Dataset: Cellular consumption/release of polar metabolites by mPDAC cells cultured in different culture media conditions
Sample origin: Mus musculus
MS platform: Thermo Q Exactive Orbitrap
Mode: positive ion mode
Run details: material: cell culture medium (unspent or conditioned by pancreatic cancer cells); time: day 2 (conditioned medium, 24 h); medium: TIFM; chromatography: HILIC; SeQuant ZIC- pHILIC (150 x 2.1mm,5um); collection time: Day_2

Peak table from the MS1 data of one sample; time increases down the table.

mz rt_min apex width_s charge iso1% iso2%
139.018 8.32 1.1e5 12 - - -
170.118 8.32 8.9e4 14 - - -
315.159 8.34 4.3e5 22 - - -
267.119 8.34 3.0e5 14 - - -
176.092 8.34 1.4e5 13 - - -
183.079 8.36 1.7e5 16 - - -
162.100 8.40 8.1e5 13 - - -
327.184 8.40 4.0e5 14 - - -
162.078 8.40 1.9e5 6 - - -
86.060 8.41 5.0e5 45 - - -
162.143 8.41 4.8e5 18 - - -
294.448 8.41 3.1e5 17 - - -
395.816 8.41 2.5e5 17 - - -
506.438 8.41 2.2e5 15 - - -
162.083 8.43 8.5e5 11 - - -
162.146 8.43 7.5e5 13 - - -
424.020 8.43 6.9e5 5 - - -
221.126 8.43 6.4e5 18 - - -
865.301 8.43 4.3e5 12 - - -
159.561 8.43 4.0e5 10 - - -
136.105 8.43 3.0e5 11 - - -
192.273 8.43 3.0e5 8 - - -
115.965 8.43 2.5e5 12 - - -
71.804 8.43 1.8e5 15 - - -
86.420 8.43 1.6e5 7 - - -
638.019 8.45 7.5e5 8 - - -
335.034 8.45 4.8e5 8 - - -
102.092 8.45 4.7e5 11 - - -
159.447 8.45 4.0e5 14 - - -
250.888 8.45 3.5e5 13 - - -
662.518 8.45 3.2e5 14 - - -
384.158 8.45 3.0e5 17 - - -
184.732 8.45 2.9e5 11 - - -
753.778 8.45 2.8e5 8 - - -
256.782 8.45 2.8e5 13 - - -
98.806 8.45 2.7e5 12 - - -
88.776 8.45 2.7e5 11 - - -
360.176 8.45 2.7e5 13 - - -
108.151 8.45 2.7e5 14 - - -
152.945 8.45 2.6e5 12 - - -
